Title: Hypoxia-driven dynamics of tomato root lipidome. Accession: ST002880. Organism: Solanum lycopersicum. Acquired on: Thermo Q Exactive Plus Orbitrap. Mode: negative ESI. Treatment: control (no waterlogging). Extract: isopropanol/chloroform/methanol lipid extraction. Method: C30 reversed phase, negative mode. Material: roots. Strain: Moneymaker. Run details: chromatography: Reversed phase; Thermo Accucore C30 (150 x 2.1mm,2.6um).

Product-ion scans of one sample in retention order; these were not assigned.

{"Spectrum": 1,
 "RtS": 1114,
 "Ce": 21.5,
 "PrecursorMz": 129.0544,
 "data": [[71.0218,39],[71.0269,100],[71.0302,46],[99.9242,60],[102.0085,30],[105.8456,32],[129.0540,49]]}

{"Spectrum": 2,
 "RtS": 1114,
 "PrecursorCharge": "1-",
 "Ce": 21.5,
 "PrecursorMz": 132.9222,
 "data": [[100.9322,6],[115.9194,100],[116.9197,4],[132.9222,21]]}

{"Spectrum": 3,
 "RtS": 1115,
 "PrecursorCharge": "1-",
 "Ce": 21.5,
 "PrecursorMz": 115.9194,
 "data": [[71.0157,1],[71.0196,1],[99.9243,11],[115.9194,100]]}

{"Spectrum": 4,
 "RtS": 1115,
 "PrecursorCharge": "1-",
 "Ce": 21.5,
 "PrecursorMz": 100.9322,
 "data": [[63.9490,1],[71.0239,2],[71.0278,1],[100.9321,100]]}

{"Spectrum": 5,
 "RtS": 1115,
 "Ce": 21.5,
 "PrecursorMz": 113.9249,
 "data": [[68.9942,100],[69.9976,94],[97.9298,9],[113.9249,92]]}

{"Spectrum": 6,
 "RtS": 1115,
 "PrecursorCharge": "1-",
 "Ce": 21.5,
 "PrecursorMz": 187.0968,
 "data": [[99.9244,9],[120.8925,5],[125.0959,47],[142.8968,21],[143.8980,20],[146.1800,5],[158.8919,32],[159.8931,43],[187.0969,100]]}

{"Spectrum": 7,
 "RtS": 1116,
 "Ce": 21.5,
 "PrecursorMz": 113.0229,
 "data": [[68.9942,100]]}

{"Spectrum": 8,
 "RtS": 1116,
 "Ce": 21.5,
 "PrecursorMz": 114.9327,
 "data": [[68.9943,44],[70.0343,25],[97.9298,11],[99.9243,83],[114.9328,100]]}

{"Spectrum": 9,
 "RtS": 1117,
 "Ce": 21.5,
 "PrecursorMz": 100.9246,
 "data": [[99.9243,38],[100.8945,1],[100.9014,1],[100.9246,36],[100.9322,100],[100.9591,1],[100.9665,1]]}

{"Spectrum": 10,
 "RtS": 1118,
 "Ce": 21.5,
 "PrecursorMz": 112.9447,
 "data": [[68.9942,100]]}

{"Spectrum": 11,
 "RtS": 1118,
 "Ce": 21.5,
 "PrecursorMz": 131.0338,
 "data": [[59.0124,10],[85.0645,10],[87.0436,25],[99.9242,41],[113.9249,100],[131.0336,14]]}

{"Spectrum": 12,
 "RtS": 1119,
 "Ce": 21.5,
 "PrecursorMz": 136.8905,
 "data": [[93.0331,16],[93.0442,14],[98.8934,5],[136.8905,100]]}

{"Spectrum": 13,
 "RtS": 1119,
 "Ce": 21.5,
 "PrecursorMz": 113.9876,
 "data": [[68.9943,100],[69.9976,91],[97.9300,9],[113.9879,20]]}

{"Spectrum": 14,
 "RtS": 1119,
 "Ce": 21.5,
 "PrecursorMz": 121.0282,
 "data": [[53.6782,3],[56.8799,3],[63.4989,3],[70.4290,21],[82.6723,3],[82.8671,3],[87.7777,3],[121.0282,100]]}

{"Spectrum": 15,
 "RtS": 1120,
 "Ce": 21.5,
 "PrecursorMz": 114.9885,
 "data": [[68.9942,35],[97.9298,11],[99.9244,100],[114.9884,3]]}

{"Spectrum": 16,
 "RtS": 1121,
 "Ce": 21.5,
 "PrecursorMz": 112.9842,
 "data": [[68.9942,100],[112.9843,10]]}

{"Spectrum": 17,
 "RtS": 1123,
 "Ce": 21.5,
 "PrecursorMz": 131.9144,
 "data": [[99.9243,11],[100.9322,4],[115.9194,100]]}

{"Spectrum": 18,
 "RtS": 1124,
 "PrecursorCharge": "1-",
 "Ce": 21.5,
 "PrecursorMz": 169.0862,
 "data": [[53.0149,5],[71.0489,12],[125.0593,7],[125.0959,100],[169.0861,37]]}

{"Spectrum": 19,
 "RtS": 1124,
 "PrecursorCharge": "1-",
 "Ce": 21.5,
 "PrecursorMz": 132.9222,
 "data": [[100.9322,7],[115.9194,100],[116.9196,4],[132.9222,22]]}

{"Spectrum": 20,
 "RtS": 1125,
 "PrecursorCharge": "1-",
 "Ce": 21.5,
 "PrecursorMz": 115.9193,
 "data": [[99.9244,11],[115.9194,100]]}

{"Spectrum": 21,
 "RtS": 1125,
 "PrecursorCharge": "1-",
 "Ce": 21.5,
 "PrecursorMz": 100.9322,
 "data": [[83.9294,1],[100.9322,100]]}

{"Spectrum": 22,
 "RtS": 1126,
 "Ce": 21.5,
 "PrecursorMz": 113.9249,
 "data": [[68.9942,96],[69.9976,86],[97.9296,11],[113.9248,100]]}

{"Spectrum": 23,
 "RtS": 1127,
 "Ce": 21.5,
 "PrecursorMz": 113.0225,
 "data": [[68.9942,100]]}

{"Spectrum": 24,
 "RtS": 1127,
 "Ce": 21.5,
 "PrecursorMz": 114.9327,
 "data": [[68.9942,35],[96.0770,2],[97.9298,9],[99.9243,67],[114.9328,100]]}

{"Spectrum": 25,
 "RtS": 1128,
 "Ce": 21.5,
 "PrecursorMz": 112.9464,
 "data": [[68.9942,100]]}

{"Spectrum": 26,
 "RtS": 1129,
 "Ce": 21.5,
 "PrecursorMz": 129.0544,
 "data": [[71.0246,100],[71.0285,62],[85.0279,45],[99.9244,49]]}

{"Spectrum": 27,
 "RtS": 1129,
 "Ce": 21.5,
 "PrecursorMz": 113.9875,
 "data": [[68.9942,100],[69.9976,96],[97.9298,9],[113.9875,20]]}

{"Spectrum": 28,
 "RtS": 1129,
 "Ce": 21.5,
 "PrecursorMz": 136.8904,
 "data": [[93.0329,20],[93.0444,12],[108.9546,3],[136.8905,100]]}

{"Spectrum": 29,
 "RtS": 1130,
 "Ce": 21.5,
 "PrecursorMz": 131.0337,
 "data": [[71.0207,9],[71.0266,23],[71.0299,13],[85.0645,13],[87.0434,34],[98.9377,7],[99.9244,47],[113.9248,100],[131.0336,19]]}

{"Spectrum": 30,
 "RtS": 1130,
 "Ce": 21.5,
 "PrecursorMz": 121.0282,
 "data": [[57.1698,3],[62.2547,3],[69.4329,31],[69.4372,16],[77.3727,3],[97.2680,4],[104.8727,3],[114.4676,3],[118.3406,3],[121.0281,100]]}

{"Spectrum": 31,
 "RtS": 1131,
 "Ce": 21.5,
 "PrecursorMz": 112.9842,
 "data": [[68.9942,100],[112.9842,10]]}

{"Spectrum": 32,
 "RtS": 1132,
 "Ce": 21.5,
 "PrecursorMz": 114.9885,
 "data": [[68.9943,44],[97.9299,11],[99.9243,100],[114.9885,5]]}

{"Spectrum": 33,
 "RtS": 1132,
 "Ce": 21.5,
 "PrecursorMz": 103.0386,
 "data": [[57.0330,100],[59.0487,20],[70.8811,57],[100.9244,30],[103.0387,24]]}

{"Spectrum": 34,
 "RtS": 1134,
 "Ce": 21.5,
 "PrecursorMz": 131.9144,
 "data": [[70.8780,4],[70.8823,5],[99.9243,10],[100.9321,6],[115.9194,100]]}

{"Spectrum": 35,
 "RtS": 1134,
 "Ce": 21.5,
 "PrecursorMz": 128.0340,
 "data": [[50.0007,22],[81.0737,20],[102.0931,18],[108.0735,19],[128.0338,100]]}

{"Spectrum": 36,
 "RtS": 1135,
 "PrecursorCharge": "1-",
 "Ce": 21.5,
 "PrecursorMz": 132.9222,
 "data": [[100.9322,6],[115.9194,100],[116.9195,5],[132.9222,20]]}

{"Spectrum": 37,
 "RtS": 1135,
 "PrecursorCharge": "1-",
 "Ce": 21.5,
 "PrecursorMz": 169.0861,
 "data": [[56.9528,4],[71.0488,7],[90.0007,4],[103.1001,5],[125.0959,100],[169.0863,37]]}

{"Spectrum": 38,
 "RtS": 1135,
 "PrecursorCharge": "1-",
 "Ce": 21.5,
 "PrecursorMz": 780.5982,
 "data": [[68.9943,14],[112.9842,100]]}

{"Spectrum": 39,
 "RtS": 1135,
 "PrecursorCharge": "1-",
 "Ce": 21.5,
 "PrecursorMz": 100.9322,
 "data": [[99.9243,34],[100.8950,1],[100.9023,1],[100.9245,37],[100.9321,100],[100.9659,1]]}

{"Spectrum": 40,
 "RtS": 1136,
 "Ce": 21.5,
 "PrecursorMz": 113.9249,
 "data": [[68.9942,100],[69.9976,93],[97.9299,9],[113.9249,91]]}
